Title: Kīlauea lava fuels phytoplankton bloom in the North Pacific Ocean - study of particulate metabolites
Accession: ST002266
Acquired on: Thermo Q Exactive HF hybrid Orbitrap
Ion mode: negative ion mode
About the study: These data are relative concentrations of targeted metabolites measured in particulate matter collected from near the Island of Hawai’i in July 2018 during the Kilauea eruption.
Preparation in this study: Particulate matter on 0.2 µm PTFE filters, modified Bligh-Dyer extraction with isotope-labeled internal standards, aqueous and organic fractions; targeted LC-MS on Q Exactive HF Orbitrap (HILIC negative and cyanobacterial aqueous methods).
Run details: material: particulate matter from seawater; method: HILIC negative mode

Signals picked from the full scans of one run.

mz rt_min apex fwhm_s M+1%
105.9349 9.21 8.9e4 8 -
242.1036 9.21 6.7e4 20 -
562.8745 9.22 1.2e5 11 -
61.0034 9.24 1.7e5 10 -
412.1481 9.24 1.5e5 14 -
134.9810 9.25 2.1e5 27 -
137.9397 9.25 8.5e4 26 -
174.9405 9.25 6.8e4 18 -
60.8694 9.27 3.4e5 5 -
61.1147 9.27 3.3e5 11 -
170.9963 9.27 2.5e5 12 -
560.8764 9.27 2.1e5 12 -
118.9653 9.27 1.0e5 32 -
117.9276 9.27 1.0e5 9 -
152.9703 9.27 1.0e5 27 -
192.9719 9.27 9.8e4 29 -
155.9997 9.28 8.9e4 26 -
191.9753 9.28 8.5e4 23 -
173.9568 9.28 7.9e4 12 -
134.9596 9.30 2.8e5 39 -
206.9522 9.30 1.8e5 22 -
61.0273 9.30 1.5e5 27 -
160.9786 9.30 1.1e5 28 -
104.9852 9.30 8.7e4 10 -
283.6296 9.30 7.8e4 42 -
174.9542 9.30 6.4e4 9 -
117.0397 9.31 1.7e5 62 -
102.0550 9.31 1.4e5 15 -
214.8324 9.31 8.3e4 5 -
96.9837 9.31 8.3e4 27 -
98.0236 9.31 7.1e4 11 -
190.9745 9.33 2.3e5 26 -
121.0285 9.33 1.7e5 32 -
127.8964 9.33 1.1e5 12 -
240.8710 9.33 9.6e4 7 -
212.8347 9.33 8.9e4 10 -
128.0343 9.33 6.5e4 10 -
101.0233 9.33 6.1e4 22 -
103.9884 9.33 4.7e4 6 -
107.0352 9.35 2.1e5 13 -
165.0187 9.35 1.9e5 18 -
109.0397 9.35 1.7e5 6 -
61.0168 9.35 1.2e5 9 -
79.9561 9.35 8.7e4 9 -
99.9246 9.35 5.2e4 7 -
125.8992 9.36 3.1e5 14 -
136.9572 9.36 6.3e4 6 -
88.0029 9.36 5.1e4 14 -
178.8147 9.38 1.5e5 11 -
227.7396 9.38 8.9e4 5 -
142.0865 9.39 1.7e5 16 -
60.9740 9.41 1.3e5 34 -
301.1412 9.41 1.0e5 12 -
176.8167 9.41 1.0e5 15 -
350.8675 9.42 1.2e5 16 -
138.0188 9.42 6.8e4 51 -
414.1638 9.44 2.3e5 13 -
173.8282 9.45 1.0e5 17 -
84.0079 9.45 7.6e4 35 -
60.8694 9.47 3.3e5 8 -
150.9372 9.47 4.9e4 7 -
92.9268 9.48 2.0e5 4 -
210.9374 9.48 6.6e4 25 -
141.0661 9.48 5.1e4 9 -
289.0700 9.50 1.2e5 11 -
61.0097 9.51 1.3e5 26 -
152.9469 9.51 8.2e4 39 -
60.9744 9.51 8.0e4 17 -
199.1700 9.51 6.7e4 15 -
117.0183 9.51 5.5e4 8 -
171.8308 9.53 3.0e5 24 -
170.8326 9.53 1.6e5 23 -
172.8298 9.53 1.1e5 19 -
224.9187 9.53 4.2e4 6 -
114.9352 9.54 2.9e5 60 -
168.8356 9.54 8.9e4 24 -
253.0933 9.56 1.0e5 12 -
117.0911 9.56 5.1e4 13 -
215.0326 9.57 1.4e5 11 -
137.8909 9.59 7.9e4 21 -
178.8582 9.59 6.0e4 10 -
150.9496 9.60 1.5e5 22 -
61.0046 9.60 1.2e5 18 -
60.9673 9.60 7.6e4 8 -
61.1147 9.62 3.2e5 13 -
60.8693 9.62 2.9e5 6 -
135.8939 9.62 1.8e5 39 -
112.9982 9.62 5.5e4 8 -
107.0352 9.63 1.8e5 9 -
109.0397 9.63 1.3e5 6 -
226.9069 9.63 7.7e4 16 -
85.0284 9.63 7.2e4 10 -
180.0661 9.65 1.5e5 18 -
227.7415 9.65 9.2e4 13 -
148.1124 9.65 5.2e4 13 -
102.0549 9.65 5.1e4 9 -
182.9296 9.66 7.7e4 13 -
96.9534 9.66 6.6e4 9 -
132.8992 9.68 9.4e4 15 -
152.9259 9.68 8.6e4 17 -
61.0103 9.68 6.9e4 6 -
239.1133 9.68 3.4e4 8 -
138.8592 9.70 1.2e5 48 -
186.8907 9.70 9.0e4 33 -
159.9047 9.71 3.1e5 48 -
174.8387 9.71 2.5e5 30 -
126.9026 9.71 2.4e5 9 -
166.9273 9.71 1.1e5 25 -
181.0475 9.71 6.4e4 13 -
204.8570 9.71 5.6e4 10 -
246.8703 9.71 4.5e4 10 -
176.8360 9.73 1.6e5 26 -
228.9045 9.74 7.9e4 16 -
197.8075 9.76 3.3e5 5 -
195.8106 9.76 2.6e5 5 -
162.8383 9.76 2.1e5 5 -
199.8047 9.76 1.7e5 11 -
60.9795 9.77 7.7e4 17 -
60.8695 9.79 2.4e5 8 -
259.9604 9.79 4.9e4 8 -
174.8604 9.80 8.1e4 42 -
172.9105 9.80 6.0e4 13 -
176.8583 9.80 5.1e4 21 -
156.9112 9.82 2.3e5 42 -
172.8410 9.82 1.6e5 25 -
205.8493 9.82 1.3e5 17 -
231.9043 9.82 8.1e4 28 -
232.9012 9.83 1.9e5 23 -
214.0807 9.83 1.4e5 21 -
214.9451 9.83 8.1e4 11 -
61.1146 9.85 2.1e5 12 -
212.9478 9.85 1.7e5 12 -
93.9596 9.85 1.4e5 34 -
110.9335 9.85 1.3e5 23 -
170.9367 9.85 5.8e4 19 -
128.5150 9.85 4.6e4 7 -
101.0233 9.85 4.5e4 11 -
120.9538 9.86 1.7e5 44 -
158.9082 9.86 1.4e5 38 -
168.8355 9.86 7.2e4 12 -
87.0076 9.86 5.8e4 18 -
130.5031 9.86 5.1e4 13 -
60.9830 9.88 2.8e5 7 -
311.1617 9.88 1.9e5 14 -
61.0170 9.88 1.2e5 10 -
61.0032 9.88 9.8e4 13 -
338.7070 9.88 8.8e4 18 -
326.7240 9.88 7.7e4 11 -
129.0911 9.88 5.9e4 20 -
433.9258 9.90 2.0e5 7 29
321.7331 9.90 2.0e5 20 -
207.8464 9.90 1.7e5 17 -
302.0291 9.90 1.2e5 8 -
431.9291 9.90 1.0e5 10 -
212.8617 9.90 1.0e5 34 -
190.9000 9.90 8.7e4 21 -
60.9742 9.90 7.6e4 6 -
317.7390 9.90 7.6e4 15 -
188.9030 9.90 6.8e4 25 -
182.0818 9.90 5.3e4 5 -
214.8588 9.91 1.7e5 31 -
209.9339 9.91 1.6e5 52 -
61.0271 9.91 8.4e4 9 -
171.0658 9.91 8.3e4 13 -
127.0755 9.91 6.4e4 6 -
232.8006 9.91 5.8e4 13 -
95.9566 9.91 4.9e4 15 -
187.0970 9.93 2.7e5 7 -
319.7361 9.93 1.8e5 17 -
150.0553 9.93 1.8e5 9 -
316.7381 9.93 1.7e5 17 -
290.8713 9.93 1.3e5 24 -
311.9125 9.93 1.1e5 21 -
342.0004 9.93 1.1e5 6 -
216.8563 9.93 8.6e4 38 -
166.8348 9.94 2.6e5 26 -
180.8591 9.94 1.1e5 31 -
168.8315 9.94 1.0e5 7 -
178.8582 9.94 1.0e5 13 -
112.9982 9.94 8.8e4 41 -
326.8479 9.94 8.5e4 15 -
122.9510 9.94 8.2e4 33 -
312.9089 9.96 3.2e5 35 -
187.8830 9.96 9.1e4 19 -
605.5425 9.96 6.5e4 49 -
108.9364 9.97 2.9e5 54 -
190.8765 9.97 2.1e5 28 -
284.7683 9.97 1.1e5 24 -
324.7266 9.99 1.9e5 15 35
314.9060 9.99 1.4e5 30 -
290.9060 9.99 6.7e4 9 -
329.9232 9.99 5.0e4 8 -
179.8597 9.99 4.5e4 8 -
328.8450 9.99 3.6e4 7 -
61.0020 10.00 1.1e5 10 -
336.7103 10.00 1.0e5 17 -
247.0609 10.00 7.9e4 58 -
177.8594 10.00 7.5e4 54 -
280.7739 10.00 4.4e4 6 -
60.9830 10.02 2.6e5 6 -
330.9195 10.02 1.9e5 37 29
336.8992 10.02 1.1e5 17 -
61.0271 10.02 7.3e4 25 -
194.8036 10.02 5.9e4 40 -
605.5181 10.02 5.5e4 38 -
258.9213 10.03 2.4e5 41 -
282.7710 10.03 1.1e5 22 -
334.7130 10.03 9.4e4 18 -
292.8684 10.03 8.1e4 27 -
191.8772 10.03 6.1e4 17 -
368.8487 10.03 5.9e4 12 -
234.9218 10.05 1.6e5 35 -
189.8802 10.05 1.2e5 26 -
204.8570 10.05 5.0e4 9 -
240.7897 10.06 2.6e5 21 -
242.7867 10.06 1.6e5 21 -
60.8694 10.06 1.1e5 8 -
172.9104 10.06 8.2e4 19 -
192.8738 10.06 6.7e4 21 -
332.9166 10.08 9.8e4 18 -
313.9090 10.08 8.5e4 27 -
137.8909 10.08 5.4e4 19 -
61.0359 10.08 4.5e4 5 -
308.8782 10.09 8.4e4 6 -
257.9252 10.09 6.4e4 36 -
170.9131 10.11 2.4e5 47 -
270.1119 10.11 9.1e4 7 -
99.9247 10.11 7.3e4 17 -
259.1304 10.11 7.1e4 22 -
101.0234 10.11 6.2e4 5 -
94.9300 10.11 4.7e4 15 -
181.0713 10.12 2.2e5 12 -
244.7839 10.12 9.0e4 27 -
227.7437 10.12 8.1e4 12 -
60.9830 10.14 1.9e5 9 -
211.9311 10.14 5.0e4 31 -
105.0183 10.14 4.7e4 6 -
256.2368 10.14 4.7e4 7 -
169.9167 10.15 9.1e4 35 -
234.9292 10.15 4.0e4 21 -
310.9026 10.17 2.5e5 45 -
245.0435 10.17 1.9e5 18 -
238.7926 10.17 1.1e5 29 -
276.9321 10.17 1.1e5 28 -
93.9220 10.17 7.9e4 45 -
248.0545 10.19 3.2e5 63 -
187.0608 10.19 1.3e5 7 -
626.1571 10.19 5.7e4 44 -
233.9243 10.20 2.3e5 49 -
247.0405 10.20 7.3e4 15 -
116.9166 10.20 5.7e4 33 -
108.9009 10.20 5.0e4 5 -
196.8012 10.20 4.1e4 6 -
259.9212 10.22 4.6e4 17 -
268.9019 10.23 1.8e5 39 -
253.0933 10.23 1.1e5 13 -
130.5035 10.25 7.6e4 19 -
311.9024 10.25 6.1e4 34 -
171.9141 10.25 3.9e4 7 -
292.8919 10.26 2.8e5 45 -
164.0380 10.26 8.5e4 8 -
128.5152 10.26 7.6e4 9 -
289.9092 10.26 7.4e4 30 -
167.0569 10.26 6.8e4 11 -
61.0359 10.26 5.0e4 8 -
172.9573 10.28 3.0e5 52 -
211.9310 10.28 6.0e4 6 -
290.9061 10.28 5.6e4 14 -
206.8224 10.28 5.2e4 10 -
154.9466 10.30 2.3e5 52 -
287.9120 10.30 1.7e5 42 -
137.9396 10.30 6.0e4 9 -
364.8898 10.31 2.7e5 43 -
366.8870 10.31 1.4e5 26 -
162.8383 10.31 4.7e4 10 -
173.9569 10.31 4.3e4 17 -
370.8694 10.33 1.5e5 44 -
442.8677 10.33 7.2e4 27 -
428.8156 10.33 5.7e4 8 -
165.0188 10.33 5.1e4 8 -
270.8988 10.34 9.0e4 40 -
202.8282 10.34 7.4e4 23 -
108.9009 10.34 4.7e4 21 -
256.7673 10.36 2.4e5 29 -
140.9173 10.36 2.1e5 43 -
128.9182 10.36 9.8e4 45 -
101.0597 10.36 3.5e4 12 -
60.9827 10.37 1.0e5 7 -
132.9137 10.37 6.0e4 21 -
346.8797 10.39 9.3e4 28 -
95.9191 10.39 6.8e4 26 -
293.8917 10.39 6.2e4 32 -
407.0009 10.39 5.3e4 8 -
258.7644 10.41 1.7e5 34 -
262.9414 10.41 1.2e5 7 -
430.8365 10.41 6.9e4 24 -
169.0976 10.41 6.2e4 37 -
110.8979 10.41 5.9e4 18 -
96.9271 10.41 4.8e4 23 -
166.0125 10.41 4.8e4 5 -
260.9442 10.42 1.8e5 6 -
168.0177 10.42 1.7e5 6 -
124.0142 10.42 6.9e4 5 -
365.8895 10.42 6.9e4 23 -
316.7231 10.42 6.5e4 28 -
321.7332 10.42 4.7e4 5 -
191.8772 10.42 4.2e4 10 -
128.5148 10.44 8.2e4 14 -
172.8298 10.44 3.7e4 7 -
138.9201 10.45 2.4e5 46 -
327.1204 10.47 1.3e5 11 -
260.7612 10.47 6.8e4 40 -
283.1305 10.47 4.8e4 5 -
96.9763 10.47 4.1e4 6 -
287.1254 10.48 2.9e5 13 17
130.9160 10.48 1.2e5 45 -
137.9173 10.48 6.3e4 26 -
115.0754 10.48 3.9e4 6 -
348.8766 10.48 3.8e4 6 -
323.1022 10.50 4.9e4 6 -
130.8604 10.51 1.1e5 42 -
204.8252 10.51 7.7e4 36 -
252.9420 10.51 3.8e4 7 -
142.9719 10.53 1.8e5 13 -
131.2746 10.53 1.2e5 11 -
128.8640 10.53 1.1e5 48 -
128.5153 10.53 1.1e5 9 -
130.5036 10.53 1.1e5 5 -
129.2687 10.53 1.0e5 20 -
396.9125 10.55 2.1e5 7 35
96.9210 10.55 1.1e5 33 -
224.0694 10.55 8.0e4 7 -
129.0183 10.56 1.4e5 9 -
222.9419 10.56 9.6e4 7 -
132.8569 10.56 5.0e4 14 -
61.0011 10.56 5.0e4 8 -
260.0780 10.56 4.9e4 7 -
125.9455 10.56 4.6e4 7 -
110.8980 10.56 3.6e4 5 -
203.0920 10.56 3.5e4 7 -
302.9898 10.58 2.8e5 7 20
398.9096 10.58 2.5e5 8 31
87.9715 10.58 1.9e5 12 -
254.7703 10.58 1.6e5 30 -
184.0069 10.58 1.5e5 23 -
89.9686 10.58 1.5e5 5 -
74.9390 10.58 1.5e5 17 -
224.9391 10.58 5.7e4 7 -
140.9750 10.59 2.3e5 7 -
195.9757 10.59 1.2e5 11 -
130.5034 10.59 1.2e5 4 -
193.9788 10.59 1.1e5 11 -
342.9608 10.59 8.8e4 7 -
99.0077 10.59 5.8e4 8 -
133.2808 10.59 5.7e4 17 -
123.9483 10.59 5.3e4 5 -
150.8598 10.61 1.7e5 29 -
135.9203 10.61 7.2e4 5 -
215.0327 10.62 2.7e5 15 -
217.0297 10.62 9.4e4 18 -
197.9729 10.62 8.8e4 7 -
160.0608 10.62 8.5e4 6 -
198.9540 10.64 1.5e5 44 -
112.9845 10.64 9.0e4 22 -
240.7897 10.65 1.9e5 3 -
286.1066 10.65 1.9e5 14 -
242.7869 10.65 1.4e5 4 -
128.5155 10.65 7.8e4 4 -
94.9300 10.65 7.2e4 7 -
204.8571 10.65 7.0e4 14 -
190.8766 10.67 3.1e5 6 -
168.9159 10.67 2.7e5 5 -
170.9131 10.67 2.6e5 5 -
230.9039 10.67 1.9e5 6 -
176.8360 10.67 1.6e5 6 -
184.8937 10.67 1.3e5 6 -
122.9510 10.67 1.1e5 15 -
186.8907 10.67 9.5e4 6 -
172.9103 10.67 7.9e4 6 -
273.1209 10.67 4.9e4 9 -
60.8694 10.68 2.8e5 11 -
152.9469 10.68 2.0e5 13 -
171.8308 10.68 1.8e5 6 -
110.9335 10.68 1.2e5 8 -
168.8356 10.68 1.2e5 11 -
167.8358 10.70 3.2e5 5 -
150.9497 10.70 3.1e5 16 -
114.9352 10.70 2.2e5 18 -
172.8299 10.70 9.6e4 20 -
173.0814 10.70 9.4e4 7 -
168.9247 10.70 7.0e4 16 -
209.9417 10.70 5.4e4 7 -
60.9825 10.71 2.7e5 7 -
178.8147 10.71 1.1e5 17 -
239.1402 10.71 5.4e4 10 -
236.1140 10.73 2.5e5 11 -
120.9538 10.73 2.3e5 14 -
138.8593 10.73 1.9e5 7 -
257.9394 10.73 1.8e5 5 -
210.9380 10.73 8.9e4 7 -
